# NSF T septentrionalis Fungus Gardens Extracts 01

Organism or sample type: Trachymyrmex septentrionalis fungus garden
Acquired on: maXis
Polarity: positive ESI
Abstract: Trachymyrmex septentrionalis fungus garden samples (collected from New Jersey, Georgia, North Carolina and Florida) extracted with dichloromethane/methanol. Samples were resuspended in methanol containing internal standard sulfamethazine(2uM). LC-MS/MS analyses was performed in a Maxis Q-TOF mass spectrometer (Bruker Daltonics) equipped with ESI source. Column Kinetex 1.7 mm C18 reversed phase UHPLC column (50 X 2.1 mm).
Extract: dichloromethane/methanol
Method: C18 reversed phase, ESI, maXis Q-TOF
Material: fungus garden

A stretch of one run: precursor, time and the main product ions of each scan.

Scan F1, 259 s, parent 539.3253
m/z 166.090|595, 203.147|625, 221.142|1000, 262.122|595, 322.130|595, 326.189|685, 339.169|893, 349.191|750, 405.012|643, 437.238|601, 495.325|631, 524.294|589, 527.291|637

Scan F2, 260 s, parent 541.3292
m/z 177.113|644, 221.140|328, 275.081|319, 292.126|345, 305.159|336, 393.211|476, 395.483|1000, 424.474|314, 433.481|311, 438.945|316, 481.263|953, 525.290|454, 526.288|457, 529.798|316

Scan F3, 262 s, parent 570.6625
m/z 221.140|1000, 309.190|750, 311.199|702, 331.172|667, 347.007|646, 349.185|952, 358.170|653, 393.216|1000, 401.240|667, 471.247|674, 500.229|708, 500.719|695, 525.294|715, 536.267|792

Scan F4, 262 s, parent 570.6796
m/z 177.116|626, 221.135|1000, 238.986|408, 283.178|706, 309.185|550, 327.143|431, 338.112|464, 350.202|483, 364.297|602, 375.197|929, 393.159|483, 401.043|555, 410.237|436, 422.071|412, 425.715|427, 433.487|616, 435.222|640, 436.974|431, 466.826|455, 491.276|536, 502.694|522, 525.284|654

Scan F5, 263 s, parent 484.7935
m/z 197.126|539, 199.145|318, 233.180|225, 245.130|313, 247.085|207, 251.180|225, 275.208|284, 279.164|340, 280.168|417, 296.201|374, 297.207|202, 298.178|1000, 308.152|239, 335.057|233, 337.164|271, 342.185|369, 345.094|231, 369.275|239, 370.250|281, 376.223|252, 389.907|279, 395.267|544, 397.247|469, 402.208|199, 415.274|212, 432.244|252, 441.183|202, 468.310|210

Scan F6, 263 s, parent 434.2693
m/z 184.138|94, 197.127|378, 199.147|53, 212.139|49, 233.156|43, 245.123|40, 267.057|41, 269.218|49, 294.178|203, 295.181|62, 295.942|44, 296.196|721, 297.196|234, 298.217|45, 314.192|60, 342.180|64, 363.187|58, 365.254|77, 367.267|133, 368.279|95, 369.294|48, 377.223|42, 391.224|41, 393.248|280, 394.259|63, 395.262|1000, 396.266|238, 413.254|58

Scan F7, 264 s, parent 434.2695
m/z 169.140|39, 182.051|55, 195.112|71, 197.128|256, 198.129|121, 233.065|39, 237.088|51, 245.128|85, 271.119|39, 273.099|62, 276.924|52, 296.197|649, 297.199|64, 311.969|39, 318.943|47, 342.196|87, 365.259|58, 367.268|197, 373.981|49, 376.220|46, 377.222|42, 377.272|47, 392.276|41, 393.249|226, 395.262|1000, 396.263|102, 405.236|44, 419.183|54

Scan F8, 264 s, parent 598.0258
m/z 196.086|772, 221.134|987, 226.112|591, 302.932|658, 321.135|651, 326.219|1000, 331.170|638, 344.080|691, 350.175|604, 371.234|604, 393.202|638, 396.218|611, 419.220|832, 419.989|711, 427.987|604, 472.733|973, 481.275|819, 504.774|584, 517.109|772, 567.306|584, 582.313|611, 595.631|751, 595.957|591

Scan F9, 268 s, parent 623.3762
m/z 173.016|694, 177.113|1000, 195.126|522, 214.132|613, 266.152|540, 284.184|896, 305.164|718, 309.194|460, 326.215|522, 331.946|460, 333.115|485, 393.202|699, 395.834|601, 408.925|516, 412.986|454, 430.954|724, 433.063|546, 436.232|509, 451.317|546, 451.504|577, 458.981|534, 470.192|613, 490.017|632, 494.480|448, 534.288|872, 545.039|645, 568.293|491, 620.648|712

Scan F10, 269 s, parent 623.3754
m/z 185.098|578, 199.121|740, 256.179|772, 270.148|539, 273.008|500, 277.061|610, 288.973|649, 306.850|532, 339.277|578, 344.950|461, 345.948|545, 368.932|532, 368.989|727, 372.349|487, 375.190|455, 386.942|545, 393.959|520, 443.208|532, 471.734|539, 481.089|571, 485.960|578, 504.312|480, 525.278|487, 540.013|1000, 558.973|779, 596.544|656, 601.823|578, 603.049|461

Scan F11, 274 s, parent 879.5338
m/z 209.129|70, 279.176|57, 308.195|114, 309.197|35, 342.186|35, 360.191|31, 376.221|45, 379.267|23, 407.264|38, 473.275|1000, 473.342|20, 474.276|266, 475.281|46, 504.313|26, 505.320|21, 572.339|44, 573.347|39, 879.546|31

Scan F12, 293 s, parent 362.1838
m/z 179.042|54, 185.010|445, 193.083|68, 199.072|103, 203.021|1000, 204.041|57, 207.081|70, 216.083|82, 220.802|53, 221.031|461, 224.029|86, 239.040|50, 248.116|463, 251.127|106, 257.120|236, 267.089|523, 268.093|177, 271.187|53, 285.099|599, 286.104|129, 287.106|82, 303.071|139, 303.109|210, 319.158|75, 321.079|63, 331.078|140, 340.083|79, 351.153|231

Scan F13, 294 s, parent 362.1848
m/z 185.011|1000, 186.017|203, 193.082|170, 198.079|299, 203.024|341, 216.082|247, 221.001|232, 227.061|240, 228.116|158, 240.269|203, 241.104|185, 248.109|252, 248.871|156, 251.127|267, 258.102|178, 262.054|304, 267.088|370, 268.095|439, 272.125|161, 281.273|178, 285.099|361, 286.127|242, 289.106|151, 294.059|212, 303.125|180, 321.081|203, 331.132|195, 343.079|200

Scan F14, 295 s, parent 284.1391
m/z 189.039|35, 200.205|100, 224.118|443, 225.121|44, 226.048|40, 226.135|97, 230.971|29, 240.140|80, 252.111|1000, 253.119|147, 254.120|81, 284.141|92

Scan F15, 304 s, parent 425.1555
m/z 175.004|92, 202.107|95, 203.019|118, 213.039|98, 225.128|76, 234.123|95, 243.013|59, 251.127|66, 264.135|66, 267.252|74, 282.171|84, 295.194|74, 299.021|71, 300.111|57, 306.100|82, 308.093|86, 310.137|142, 321.060|80, 327.108|79, 344.167|78, 349.131|74, 357.234|88, 372.094|76, 385.001|89, 406.227|68, 413.130|94, 413.235|78, 425.152|1000

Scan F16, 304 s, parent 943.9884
m/z 300.074|140, 345.001|204, 381.094|199, 387.478|148, 409.317|112, 425.153|393, 436.958|142, 457.207|125, 472.729|129, 480.115|107, 480.482|252, 481.506|162, 504.191|218, 533.487|150, 537.163|122, 543.852|132, 564.559|112, 609.324|150, 617.120|170, 618.248|131, 645.071|118, 656.885|139, 674.788|115, 734.905|126, 781.045|111, 800.817|132, 855.707|109, 943.990|1000

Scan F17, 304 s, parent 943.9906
m/z 233.092|114, 288.096|112, 351.213|119, 359.137|129, 364.962|186, 399.320|105, 425.151|348, 442.120|106, 452.668|105, 471.153|119, 480.483|188, 483.107|108, 486.495|106, 498.499|157, 498.997|104, 525.125|108, 533.672|112, 556.233|105, 573.078|112, 614.636|157, 711.114|115, 799.483|115, 801.436|114, 838.040|109, 861.354|125, 868.502|106, 902.027|167, 943.990|1000

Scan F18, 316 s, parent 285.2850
m/z 196.073|27, 199.013|22, 224.238|176, 228.233|69, 240.232|1000, 241.234|193, 242.237|32, 250.948|26, 268.158|21, 283.203|26, 285.282|24

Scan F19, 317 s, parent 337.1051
m/z 205.182|142, 229.099|108, 238.217|1000, 238.265|111, 254.159|106, 256.258|93, 257.264|170, 274.188|145, 275.037|57, 276.191|91, 277.150|123, 291.102|157, 316.262|96, 321.092|44

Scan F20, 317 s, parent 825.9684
m/z 217.122|159, 229.133|117, 243.095|115, 282.128|188, 303.080|136, 352.181|151, 368.192|97, 410.178|92, 440.991|99, 442.104|191, 447.064|115, 473.665|100, 493.112|94, 502.318|105, 509.225|173, 517.093|109, 535.362|151, 544.220|133, 549.237|92, 576.769|91, 581.941|144, 620.747|96, 638.139|105, 653.398|110, 693.999|97, 714.067|100, 765.783|91, 825.970|1000

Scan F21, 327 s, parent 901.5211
m/z 227.030|99, 248.991|118, 251.248|97, 272.030|129, 293.221|92, 325.274|1000, 326.273|120, 406.196|102, 430.803|94, 438.052|78, 441.742|93, 461.021|90, 495.784|78, 514.007|90, 534.228|116, 547.499|125, 566.057|84, 577.999|129, 614.962|81, 615.047|93, 618.069|77, 640.763|84, 656.240|144, 678.091|84, 784.956|99, 807.983|84, 831.289|104, 885.033|107

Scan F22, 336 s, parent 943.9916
m/z 319.180|56, 345.823|63, 356.125|56, 364.144|62, 433.488|98, 480.475|100, 490.160|56, 497.215|57, 498.507|61, 507.496|72, 510.795|58, 512.901|61, 590.954|65, 599.189|55, 600.774|56, 621.216|67, 640.082|57, 650.885|54, 655.712|67, 682.621|89, 737.196|67, 809.090|56, 827.012|70, 833.443|66, 897.050|66, 902.040|58, 927.486|55, 943.997|1000

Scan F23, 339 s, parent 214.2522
m/z 194.960|115, 214.252|1000

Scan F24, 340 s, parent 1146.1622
m/z 225.145|77, 225.181|134, 228.149|85, 338.277|92, 497.145|109, 498.691|88, 520.243|106, 566.537|72, 627.262|87, 710.831|82, 735.910|78, 739.409|73, 782.358|82, 817.183|86, 824.489|87, 833.167|91, 914.402|82, 922.016|72, 922.993|112, 933.704|87, 943.136|104, 943.990|1000, 944.985|304, 946.002|144, 954.763|83, 1002.610|119, 1081.859|75, 1129.482|72

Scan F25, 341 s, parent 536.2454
m/z 188.107|189, 194.007|138, 197.139|124, 204.170|208, 214.159|346, 215.156|111, 235.109|118, 236.142|121, 244.174|164, 245.168|127, 247.090|131, 259.154|115, 269.063|137, 277.099|125, 281.171|115, 296.154|150, 326.954|120, 354.250|117, 356.182|130, 357.176|103, 368.104|117, 416.203|550, 417.201|365, 425.484|103, 476.229|946, 477.232|161, 503.227|118, 536.253|1000

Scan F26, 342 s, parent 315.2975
m/z 219.172|560, 243.093|67, 252.260|197, 254.249|1000, 255.253|530, 259.129|105, 272.100|123, 279.153|107, 287.087|98, 296.340|50, 313.277|101

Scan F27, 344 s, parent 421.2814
m/z 185.073|39, 201.023|48, 203.121|44, 213.059|55, 242.137|41, 242.787|73, 264.997|32, 280.143|147, 280.262|1000, 281.140|66, 281.264|235, 310.107|48, 335.125|39, 363.217|27, 371.068|34, 372.991|50, 374.069|52, 402.325|40, 404.986|27, 419.055|50

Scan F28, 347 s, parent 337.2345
m/z 190.158|196, 208.108|92, 233.198|87, 234.151|90, 238.960|115, 254.185|120, 256.262|241, 265.137|136, 268.927|59, 271.139|85, 274.884|56, 291.167|96, 292.167|39, 298.287|103, 317.206|129, 321.154|49, 331.916|108, 335.252|72, 337.232|1000

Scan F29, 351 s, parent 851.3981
m/z 299.255|32, 312.134|24, 437.194|1000, 438.197|256, 439.192|58, 563.968|22, 719.329|21, 805.473|21, 808.001|621, 809.002|114, 810.015|28

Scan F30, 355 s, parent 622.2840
m/z 195.120|210, 212.137|168, 215.057|171, 252.886|208, 258.183|196, 274.884|186, 289.947|178, 296.191|181, 316.001|171, 324.189|201, 324.876|265, 325.260|205, 335.044|215, 337.698|262, 363.134|218, 382.193|208, 433.488|176, 437.198|260, 463.123|183, 491.250|171, 502.242|579, 512.158|228, 540.003|510, 562.259|787, 563.264|198, 564.271|399, 592.304|205, 622.288|1000

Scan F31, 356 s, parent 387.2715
m/z 182.103|28, 187.103|20, 195.121|50, 198.073|87, 208.206|34, 209.127|44, 217.084|40, 225.118|50, 236.109|52, 249.104|20, 265.154|127, 266.165|31, 266.986|55, 268.272|47, 270.267|41, 290.228|31, 300.003|24, 313.196|26, 324.218|39, 343.201|83, 382.819|44, 385.277|37, 387.272|1000

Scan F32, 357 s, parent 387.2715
m/z 184.078|23, 193.081|28, 222.997|52, 243.095|48, 247.092|53, 256.909|70, 259.165|73, 262.928|56, 265.158|206, 265.314|65, 271.039|86, 273.212|48, 274.123|58, 285.142|80, 303.240|27, 325.002|60, 326.322|81, 343.204|106, 344.199|60, 351.924|56, 359.138|36, 384.896|45, 387.270|1000

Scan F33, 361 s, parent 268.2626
m/z 202.100|82, 211.204|112, 220.876|53, 236.954|60, 240.269|59, 268.261|1000

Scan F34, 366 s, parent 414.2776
m/z 179.083|54, 185.015|46, 186.123|60, 191.138|51, 197.097|33, 222.098|80, 237.128|1000, 238.127|210, 242.944|62, 284.078|84, 293.998|55, 294.167|41, 309.983|43, 311.175|65, 314.221|64, 315.174|471, 316.168|193, 341.140|55, 353.236|54, 356.145|45, 356.323|26, 357.139|71, 373.159|49, 379.325|47, 393.212|61, 406.145|36, 411.178|39, 411.352|44

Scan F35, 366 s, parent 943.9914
m/z 325.957|153, 364.288|247, 364.365|105, 369.109|130, 404.489|231, 439.027|112, 449.211|161, 480.467|193, 494.967|144, 504.260|161, 598.801|123, 634.928|103, 639.102|141, 659.630|105, 665.630|103, 674.101|148, 683.647|107, 684.649|117, 751.345|101, 780.917|123, 817.979|126, 837.941|125, 839.466|130, 852.373|135, 859.310|144, 861.855|125, 927.176|105, 943.987|1000

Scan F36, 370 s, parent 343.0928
m/z 174.058|40, 176.012|43, 186.045|22, 215.996|36, 231.089|38, 233.027|40, 235.009|47, 240.069|27, 261.015|1000, 261.072|62, 261.167|24, 262.013|114, 263.017|106, 278.987|30, 282.278|265, 283.285|40, 284.286|24, 310.106|30, 343.093|32

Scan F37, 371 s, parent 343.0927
m/z 193.036|72, 214.096|82, 215.994|272, 218.025|82, 218.191|52, 220.000|64, 233.052|73, 234.002|62, 251.126|76, 258.265|85, 260.124|107, 261.013|1000, 262.014|99, 263.008|261, 265.126|109, 268.265|67, 269.144|95, 271.178|62, 282.276|181, 283.266|108, 314.080|92, 327.198|64, 340.347|72, 343.093|78

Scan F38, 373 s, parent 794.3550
m/z 193.094|38, 228.174|50, 292.205|83, 292.228|46, 312.820|52, 352.231|64, 353.221|48, 357.220|54, 358.784|47, 412.251|42, 423.191|51, 436.236|36, 467.188|39, 484.247|46, 497.065|41, 497.152|43, 537.092|37, 582.295|51, 608.014|38, 615.312|45, 674.323|88, 679.245|67, 684.215|47, 734.336|357, 735.326|238, 736.404|47, 792.518|40, 794.356|1000

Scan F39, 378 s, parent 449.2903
m/z 189.116|38, 199.121|125, 211.127|33, 220.149|29, 225.100|242, 238.112|40, 242.126|306, 243.128|96, 253.085|32, 268.108|248, 269.113|130, 285.138|70, 289.136|32, 304.158|62, 305.215|43, 308.294|63, 309.296|52, 317.077|31, 324.205|1000, 325.207|345, 343.139|34, 350.185|860, 351.190|151, 353.245|125, 367.213|166, 385.221|43, 431.067|30, 446.311|107

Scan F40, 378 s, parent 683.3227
m/z 209.071|22, 240.115|19, 289.137|24, 331.281|16, 349.277|24, 361.140|21, 384.981|19, 385.314|47, 386.314|29, 397.185|18, 397.289|16, 403.311|64, 421.366|16, 432.866|22, 462.198|32, 465.103|18, 500.240|21, 507.250|21, 555.258|17, 563.528|17, 577.296|16, 599.948|23, 601.949|17, 645.327|17, 646.556|28, 681.363|18, 681.601|26, 683.324|1000

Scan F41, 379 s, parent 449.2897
m/z 188.063|59, 191.142|102, 199.120|87, 203.141|101, 219.118|61, 225.102|211, 241.124|69, 242.134|128, 243.126|98, 268.107|372, 269.107|141, 285.133|205, 309.179|80, 324.206|1000, 325.208|343, 343.199|61, 348.200|66, 350.184|803, 351.189|161, 353.251|540, 367.210|117, 368.217|67, 385.188|58, 401.127|67, 413.095|72, 446.318|158, 447.124|65, 447.323|62

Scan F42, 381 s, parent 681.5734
m/z 210.078|206, 224.065|223, 233.244|208, 235.208|228, 270.239|223, 274.884|236, 308.144|264, 323.780|221, 339.305|515, 340.281|429, 349.285|398, 353.110|221, 367.300|310, 368.280|330, 378.313|297, 385.303|1000, 386.291|231, 400.916|216, 403.312|416, 407.240|228, 408.777|208, 495.460|211, 502.977|294, 509.486|269, 531.226|277, 565.551|216, 607.995|226, 681.567|718

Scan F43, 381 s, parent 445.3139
m/z 173.082|65, 179.117|17, 210.054|39, 244.964|47, 248.008|35, 264.888|50, 285.063|38, 328.957|43, 340.078|40, 348.247|21, 354.932|21, 362.190|90, 363.190|104, 363.254|19, 378.242|17, 390.165|19, 404.984|25, 410.337|30, 411.169|31, 421.037|27, 440.238|18, 442.191|15, 445.313|1000

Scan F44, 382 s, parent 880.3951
m/z 184.073|58, 207.105|61, 313.272|59, 325.272|56, 355.137|58, 367.948|58, 383.222|73, 399.178|60, 403.037|72, 410.951|61, 504.182|56, 514.568|56, 534.157|79, 545.250|59, 562.148|67, 593.111|94, 627.222|61, 631.920|62, 663.145|60, 670.664|62, 702.278|72, 716.697|76, 760.347|100, 764.469|65, 802.364|61, 820.364|372, 820.431|72, 880.394|1000

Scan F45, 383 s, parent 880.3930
m/z 300.259|58, 317.134|53, 319.229|121, 321.241|70, 326.275|51, 341.064|51, 383.220|61, 405.245|59, 407.252|61, 434.078|57, 438.256|55, 440.672|59, 463.293|54, 476.265|73, 667.141|54, 696.708|52, 724.251|59, 748.689|91, 760.347|121, 760.401|59, 761.378|65, 769.348|57, 820.368|234, 821.352|119, 821.401|104, 822.378|148, 823.366|74, 880.390|1000

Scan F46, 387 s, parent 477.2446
m/z 187.087|48, 191.000|31, 225.039|34, 231.011|35, 240.092|34, 247.086|66, 277.936|31, 280.915|51, 319.212|30, 332.885|58, 337.172|39, 343.293|37, 352.061|33, 359.175|43, 369.037|34, 378.250|34, 380.171|28, 387.063|43, 395.214|30, 396.069|38, 397.182|370, 398.177|52, 399.186|27, 405.330|30, 418.249|36, 427.160|29, 475.304|32, 477.245|1000

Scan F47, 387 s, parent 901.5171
m/z 178.118|138, 209.096|124, 233.220|74, 325.275|1000, 325.367|85, 326.266|122, 358.242|80, 399.183|96, 401.270|125, 445.353|94, 461.260|85, 486.213|84, 531.318|97, 549.899|106, 561.021|89, 575.490|103, 576.503|125, 588.167|80, 589.223|104, 612.290|93, 642.427|85, 669.124|83, 704.307|99, 704.559|107, 792.091|94, 808.027|90, 881.426|113, 893.486|93

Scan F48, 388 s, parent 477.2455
m/z 176.988|31, 189.104|21, 194.999|44, 242.967|19, 283.916|14, 297.233|15, 298.885|16, 307.106|19, 313.274|188, 314.273|39, 322.060|16, 343.164|21, 353.270|60, 381.209|16, 395.925|18, 397.183|371, 398.179|31, 401.200|18, 412.167|17, 415.220|20, 416.230|34, 433.230|252, 434.235|104, 435.229|17, 437.268|25, 454.165|15, 461.129|17, 477.246|1000

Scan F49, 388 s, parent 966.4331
m/z 194.104|49, 200.959|51, 346.237|36, 349.009|48, 382.865|43, 405.268|43, 433.223|48, 436.269|36, 449.200|46, 455.091|43, 457.088|75, 458.250|39, 477.286|36, 496.694|38, 503.169|36, 525.302|40, 536.140|38, 651.117|36, 661.056|48, 686.200|48, 823.463|55, 845.423|40, 846.408|50, 847.380|43, 906.421|261, 907.409|168, 930.297|40, 966.434|1000

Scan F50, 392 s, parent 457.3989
m/z 198.093|17, 199.215|22, 211.125|19, 215.127|17, 217.156|31, 230.895|17, 237.114|17, 267.229|21, 277.183|22, 282.278|22, 313.273|30, 325.174|17, 334.275|20, 334.316|37, 336.325|70, 338.302|26, 364.305|19, 370.166|22, 375.243|36, 378.138|20, 380.314|301, 381.320|67, 382.310|20, 398.324|555, 399.326|140, 419.272|20, 439.388|19, 457.399|1000

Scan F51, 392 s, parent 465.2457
m/z 208.943|13, 209.014|17, 212.921|8, 244.174|17, 264.241|17, 276.094|16, 285.988|12, 288.177|16, 296.290|13, 313.176|14, 315.191|13, 323.119|15, 339.154|22, 360.981|11, 367.263|105, 368.261|14, 368.667|14, 385.289|135, 386.290|27, 403.027|15, 407.249|14, 417.091|14, 426.992|13, 439.017|14, 441.045|10, 449.221|27, 463.334|16, 465.246|1000
